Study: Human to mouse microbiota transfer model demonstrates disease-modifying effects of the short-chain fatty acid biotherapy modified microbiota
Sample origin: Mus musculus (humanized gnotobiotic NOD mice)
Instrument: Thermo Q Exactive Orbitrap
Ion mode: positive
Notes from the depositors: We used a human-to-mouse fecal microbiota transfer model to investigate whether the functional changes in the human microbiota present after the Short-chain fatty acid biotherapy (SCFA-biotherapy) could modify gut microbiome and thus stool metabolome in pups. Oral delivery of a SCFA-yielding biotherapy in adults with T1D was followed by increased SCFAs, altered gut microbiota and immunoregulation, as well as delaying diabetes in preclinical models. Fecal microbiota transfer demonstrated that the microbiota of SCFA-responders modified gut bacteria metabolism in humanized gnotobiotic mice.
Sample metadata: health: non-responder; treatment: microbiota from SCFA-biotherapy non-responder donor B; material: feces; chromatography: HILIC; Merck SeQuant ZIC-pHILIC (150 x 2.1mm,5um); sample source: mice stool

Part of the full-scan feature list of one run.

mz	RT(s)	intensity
458.266	904	8.4e6
224.056	904	5.9e6
271.129	905	2.3e7
154.088	905	1.0e7
285.120	905	1.0e7
240.135	905	7.3e6
198.098	906	7.3e6
262.140	907	6.7e6
320.146	912	8.0e6
255.134	913	6.5e7
244.202	913	3.0e7
371.230	913	5.7e6
134.045	914	2.6e7
301.152	916	3.1e7
118.075	917	6.6e6
118.095	919	9.6e6
101.060	920	1.1e8
119.090	920	6.2e7
118.072	920	1.1e7
118.102	920	9.4e6
118.080	920	9.3e6
494.285	921	1.3e7
266.124	922	1.5e8
118.086	923	1.1e9
100.076	923	5.1e7
102.063	923	6.7e6
493.282	924	4.1e7
104.071	924	2.6e7
176.103	924	1.9e7
329.174	924	6.1e6
248.113	926	6.8e6
262.104	927	5.9e6
203.115	927	5.5e6
303.130	929	8.9e7
216.064	929	7.2e6
212.122	930	9.0e6
128.071	932	6.0e6
146.082	933	9.1e7
321.128	933	1.0e7
252.108	934	2.1e7
164.092	934	8.6e6
332.158	934	5.7e6
184.074	935	4.4e7
272.136	936	8.1e6
337.161	937	9.2e6
259.141	938	4.4e7
434.190	938	2.0e7
275.160	939	6.5e6
197.056	941	1.5e7
238.093	941	5.5e6
434.225	945	9.9e6
360.177	946	6.0e6
296.098	946	5.7e6
315.156	949	2.5e7
371.182	949	9.9e6
305.146	950	1.4e7
399.145	950	7.2e6
176.104	953	2.0e8
159.077	954	7.4e7
214.060	954	2.0e7
192.160	954	1.4e7
106.050	955	1.0e7
246.157	957	1.1e7
332.157	958	5.5e6
301.151	961	9.4e6
230.187	962	1.3e8
303.167	962	2.7e7
218.151	962	1.1e7
288.094	964	8.2e6
281.150	966	6.8e6
351.213	967	5.9e6
407.230	972	5.4e6
134.081	974	7.5e7
204.099	974	5.6e6
116.071	975	1.7e7
304.187	976	8.6e6
334.162	976	8.2e6
289.151	984	1.3e7
383.230	986	2.6e7
262.140	987	2.5e7
180.087	987	6.1e6
297.145	993	3.1e7
369.214	995	2.6e7
466.215	995	1.4e7
263.161	995	1.1e7
276.120	995	8.5e6
148.097	997	5.8e6
391.171	1007	1.9e7
202.132	1007	9.9e6
219.135	1009	3.4e7
247.141	1014	2.0e7
232.141	1015	5.4e6
448.205	1016	6.2e6
291.167	1020	1.3e7
249.145	1022	9.4e6
399.225	1023	8.2e6
319.162	1027	3.0e8
357.118	1027	4.6e7
187.145	1027	1.1e7
341.144	1027	7.1e6
394.194	1027	7.1e6
347.168	1028	7.7e6
349.136	1028	5.9e6
263.088	1029	1.6e7
309.166	1041	8.8e6
277.152	1044	7.6e6
357.166	1046	8.4e6
216.148	1051	1.1e7
301.151	1054	6.3e6
263.161	1060	1.6e7
205.119	1061	4.0e7
321.178	1063	7.9e6
269.142	1070	7.1e6
148.133	1084	6.1e8
246.182	1098	1.1e8
337.172	1102	2.5e7
247.166	1117	1.8e7
124.087	1119	2.6e7
159.150	1127	2.5e7
133.097	1134	1.3e7
260.156	1134	6.2e6
266.187	1134	5.7e6
351.177	1147	9.8e6
226.156	1173	5.1e7
315.171	1177	8.9e6
195.113	1188	1.3e7
340.260	1190	3.8e7
212.140	1191	1.1e8
237.160	1191	9.3e6
373.234	1194	5.6e6
128.107	1194	5.6e6
144.618	1199	2.0e7
288.229	1200	7.5e6
145.134	1201	6.8e7
375.192	1201	3.0e7
341.207	1201	9.8e6
227.140	1202	7.9e6
252.171	1206	1.1e7
357.178	1206	1.9e7
179.093	1207	7.4e6
137.610	1207	6.3e6
331.148	1209	5.2e6
309.166	1214	1.4e8
356.218	1214	6.2e6
465.272	1214	5.6e6
380.182	1214	5.5e6
310.169	1217	2.1e7
282.182	1219	6.6e6
294.182	1220	9.4e6
342.203	1221	6.0e6
238.156	1225	1.4e7
151.626	1230	7.4e7
253.155	1230	1.4e7
268.166	1230	6.5e6
356.182	1230	6.1e6
104.107	1238	1.6e8
236.150	1238	9.5e6
105.111	1241	9.0e6
341.219	1241	5.6e6
257.150	1242	9.8e6
367.234	1242	8.1e6
223.145	1243	5.7e6
298.176	1243	5.6e6
175.145	1244	1.9e7
401.251	1245	7.8e6
131.118	1248	7.6e7
114.092	1248	1.2e7
116.107	1248	5.7e6
203.151	1252	6.7e7
357.225	1252	9.4e6
200.140	1253	6.5e6
328.187	1253	4.2e7
401.241	1253	5.8e6
298.188	1254	6.7e6
391.187	1255	1.9e7
205.155	1256	6.3e6
353.219	1257	2.4e7
414.203	1260	1.5e7
383.229	1260	1.4e7
358.198	1260	1.1e7
266.150	1260	5.2e6
447.257	1261	2.6e7
388.208	1263	1.1e7
329.219	1264	7.5e7
189.160	1264	2.6e7
400.208	1266	4.3e7
313.176	1267	1.1e7
287.161	1268	7.5e6
418.219	1268	6.6e6
309.166	1268	1.3e8
239.140	1268	6.1e7
213.124	1269	6.9e7
344.182	1269	2.6e7
365.182	1269	1.6e7
243.135	1274	1.6e7
305.161	1275	8.9e6
136.097	1275	5.5e6
314.172	1279	3.0e7
434.214	1281	2.5e7
299.161	1283	5.5e7
